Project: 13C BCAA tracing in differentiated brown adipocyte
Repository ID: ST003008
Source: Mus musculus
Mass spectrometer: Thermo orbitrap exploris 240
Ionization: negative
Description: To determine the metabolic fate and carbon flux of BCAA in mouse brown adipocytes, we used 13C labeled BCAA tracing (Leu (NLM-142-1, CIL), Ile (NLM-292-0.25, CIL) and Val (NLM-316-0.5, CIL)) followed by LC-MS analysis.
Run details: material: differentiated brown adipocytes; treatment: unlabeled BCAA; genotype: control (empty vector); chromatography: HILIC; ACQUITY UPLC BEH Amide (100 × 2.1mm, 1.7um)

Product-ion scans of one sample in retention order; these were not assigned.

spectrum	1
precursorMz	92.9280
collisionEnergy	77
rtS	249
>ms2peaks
47.9265  0.116
65.0147  0.221
84.0760  0.106
92.9281  1.000

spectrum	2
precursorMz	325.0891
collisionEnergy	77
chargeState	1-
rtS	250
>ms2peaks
61.9884  1.000

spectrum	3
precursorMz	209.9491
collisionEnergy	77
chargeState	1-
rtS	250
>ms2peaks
61.9884  1.000
78.9591  0.053
152.9959  0.047
209.9491  0.265

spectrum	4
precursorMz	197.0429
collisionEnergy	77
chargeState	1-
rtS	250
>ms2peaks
61.9883  1.000
134.8652  0.039
160.8422  0.033
162.8391  0.084

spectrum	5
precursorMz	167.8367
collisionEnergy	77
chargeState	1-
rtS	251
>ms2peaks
61.9883  0.087
132.8679  1.000
167.8364  0.203

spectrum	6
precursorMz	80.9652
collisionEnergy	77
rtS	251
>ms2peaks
80.9167  0.021
80.9652  1.000

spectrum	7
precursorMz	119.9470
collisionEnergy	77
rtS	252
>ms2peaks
45.9935  0.034
61.9884  1.000
79.9575  0.040
119.9469  0.054

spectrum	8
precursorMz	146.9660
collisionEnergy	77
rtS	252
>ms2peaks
61.9884  1.000

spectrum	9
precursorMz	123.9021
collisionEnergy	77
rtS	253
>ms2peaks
41.9985  0.017
47.0321  0.009
52.9401  0.008
61.9884  0.028
79.9575  0.017
92.1169  0.009
123.9022  1.000

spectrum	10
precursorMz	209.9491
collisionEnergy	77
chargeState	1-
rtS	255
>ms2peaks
61.9884  1.000
78.9591  0.062
152.9959  0.063
209.9491  0.257

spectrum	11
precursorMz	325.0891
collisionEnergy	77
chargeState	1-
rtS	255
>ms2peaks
61.9883  1.000

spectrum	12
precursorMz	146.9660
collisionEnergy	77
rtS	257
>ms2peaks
61.9884  1.000

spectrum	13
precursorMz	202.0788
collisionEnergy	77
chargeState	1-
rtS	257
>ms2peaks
59.0139  1.000
61.9884  0.327
62.0881  0.120
114.9366  0.250
128.9740  0.127
190.2020  0.134

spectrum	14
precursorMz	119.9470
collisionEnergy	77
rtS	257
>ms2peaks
45.9936  0.039
61.9884  1.000
119.9472  0.058

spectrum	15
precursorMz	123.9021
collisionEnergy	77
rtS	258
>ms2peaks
41.9790  0.006
41.9985  0.020
61.9884  0.015
79.9574  0.017
123.9022  1.000

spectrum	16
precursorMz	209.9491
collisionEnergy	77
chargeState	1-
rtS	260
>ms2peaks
61.9884  1.000
78.9591  0.038
152.9958  0.040
209.9491  0.268

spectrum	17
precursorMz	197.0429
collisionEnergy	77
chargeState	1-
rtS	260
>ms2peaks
45.9936  0.032
61.9883  1.000
76.9702  0.085
126.0562  0.051
134.8653  0.318
154.9477  0.064
178.9838  0.182

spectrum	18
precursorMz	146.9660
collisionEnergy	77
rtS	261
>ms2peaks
61.9884  1.000

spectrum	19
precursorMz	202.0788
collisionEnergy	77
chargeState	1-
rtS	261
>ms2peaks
58.9532  0.143
59.0139  1.000
61.9884  0.485
114.9365  0.503
131.9292  0.137
174.9931  0.293

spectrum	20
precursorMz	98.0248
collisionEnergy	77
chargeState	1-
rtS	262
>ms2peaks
61.9884  0.018
98.0248  1.000

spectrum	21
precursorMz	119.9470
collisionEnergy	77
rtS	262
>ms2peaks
61.9883  1.000
79.9575  0.032
119.9470  0.078

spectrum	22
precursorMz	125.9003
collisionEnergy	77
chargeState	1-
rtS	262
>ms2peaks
41.0145  0.018
41.9985  0.027
45.9000  0.010
57.9569  0.009
73.9113  0.009
76.9323  0.010
125.8999  1.000

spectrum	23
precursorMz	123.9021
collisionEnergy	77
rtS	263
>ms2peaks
41.9985  0.010
61.9884  0.014
123.9022  1.000

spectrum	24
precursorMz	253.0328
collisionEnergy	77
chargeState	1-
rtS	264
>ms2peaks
57.9757  0.415
61.9884  1.000
88.0444  0.071
89.0245  0.240
101.9816  0.058
147.0316  0.141
154.9666  0.061
157.8069  0.062
161.1677  0.058
162.9479  0.072
176.2097  0.072
180.9590  0.158
187.8440  0.057
190.0371  0.974
235.1111  0.056

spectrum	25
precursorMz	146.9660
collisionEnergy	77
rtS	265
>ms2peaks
45.9935  0.030
61.9884  1.000
89.0245  0.036

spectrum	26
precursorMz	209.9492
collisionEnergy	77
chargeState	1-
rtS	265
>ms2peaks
61.9884  1.000
78.9592  0.055
152.9961  0.051
209.9492  0.298

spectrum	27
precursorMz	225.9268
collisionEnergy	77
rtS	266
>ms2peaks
61.9884  1.000
123.9021  0.137
125.9000  0.518
127.8974  0.156
225.9266  0.197

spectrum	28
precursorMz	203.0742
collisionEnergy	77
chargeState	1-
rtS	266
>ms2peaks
61.9885  0.333
65.0433  0.156
89.0244  0.932
91.0288  0.779
114.9364  1.000
143.0840  0.183
144.8698  0.250

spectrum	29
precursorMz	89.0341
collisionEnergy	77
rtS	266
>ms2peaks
41.0033  0.137
43.0190  1.000
71.0139  0.050
87.0089  0.041

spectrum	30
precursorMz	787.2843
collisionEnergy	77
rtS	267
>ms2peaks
114.9806  0.506
120.0000  0.562
146.9662  1.000
186.9774  0.572
230.1073  0.539
254.8671  0.521
421.4130  0.561
487.9090  0.594

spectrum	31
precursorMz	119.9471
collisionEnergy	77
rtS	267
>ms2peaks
61.9884  1.000
119.9475  0.051

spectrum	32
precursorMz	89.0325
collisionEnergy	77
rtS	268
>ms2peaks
41.0033  0.134
43.0190  1.000
71.0139  0.048
87.0088  0.046

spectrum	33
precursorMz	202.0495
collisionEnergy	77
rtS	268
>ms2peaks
48.9184  0.813
52.9262  0.980
115.9023  0.936
127.0143  1.000

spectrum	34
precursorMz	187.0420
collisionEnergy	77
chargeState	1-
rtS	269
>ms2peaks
42.9997  0.142
71.0139  0.037
115.0209  0.464
187.0420  1.000

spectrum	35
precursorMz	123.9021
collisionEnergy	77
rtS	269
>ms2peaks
61.9884  0.021
78.0574  0.005
123.9022  1.000

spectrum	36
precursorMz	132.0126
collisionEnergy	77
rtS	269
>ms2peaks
42.0034  0.065
42.9997  0.045
47.9175  0.032
52.9261  0.034
114.0249  0.061
132.0126  1.000

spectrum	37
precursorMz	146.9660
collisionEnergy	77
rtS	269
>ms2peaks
45.9935  0.033
61.9884  1.000
89.0245  0.034

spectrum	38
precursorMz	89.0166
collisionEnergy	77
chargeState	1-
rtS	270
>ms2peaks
41.0033  0.130
43.0190  1.000
71.0139  0.051

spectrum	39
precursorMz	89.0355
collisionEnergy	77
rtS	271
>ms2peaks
41.0033  0.138
43.0189  1.000
71.0140  0.052
87.0089  0.034

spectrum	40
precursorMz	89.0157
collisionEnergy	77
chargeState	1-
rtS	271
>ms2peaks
41.0033  0.163
43.0190  1.000
71.0139  0.063

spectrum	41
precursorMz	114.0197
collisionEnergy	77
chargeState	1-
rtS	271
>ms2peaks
41.0033  0.142
43.0190  0.104
44.9982  0.101
71.0139  1.000
87.0088  0.031

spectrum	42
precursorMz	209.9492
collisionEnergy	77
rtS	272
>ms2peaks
61.9884  1.000
78.9591  0.141
152.9960  0.156
209.9492  0.261

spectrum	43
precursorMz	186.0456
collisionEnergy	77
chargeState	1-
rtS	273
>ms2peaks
42.9997  0.202
71.0139  0.061
115.0209  1.000

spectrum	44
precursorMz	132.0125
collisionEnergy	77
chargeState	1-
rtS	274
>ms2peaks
42.0034  0.024
42.0397  0.014
42.9997  0.017
114.0246  0.045
115.0209  0.029
132.0126  1.000

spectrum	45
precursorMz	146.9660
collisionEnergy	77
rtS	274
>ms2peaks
45.9935  0.031
61.9884  1.000

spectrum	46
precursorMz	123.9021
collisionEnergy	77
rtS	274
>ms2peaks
41.9986  0.008
52.9386  0.005
61.9884  0.017
79.9574  0.007
112.0485  0.006
123.9022  1.000

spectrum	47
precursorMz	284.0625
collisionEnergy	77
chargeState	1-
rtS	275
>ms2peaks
61.9884  1.000

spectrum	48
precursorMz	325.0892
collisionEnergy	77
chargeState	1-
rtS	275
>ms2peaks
61.9884  1.000

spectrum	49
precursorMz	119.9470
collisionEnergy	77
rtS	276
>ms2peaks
61.9884  1.000
79.9576  0.045
119.9470  0.082

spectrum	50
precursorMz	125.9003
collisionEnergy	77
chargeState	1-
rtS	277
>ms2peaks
41.0146  0.014
41.9985  0.019
58.8877  0.007
76.0204  0.006
90.8764  0.007
95.9521  0.008
125.9000  1.000

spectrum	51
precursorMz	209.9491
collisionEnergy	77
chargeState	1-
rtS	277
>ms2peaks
61.9884  1.000
78.9591  0.138
152.9960  0.157
209.9493  0.192
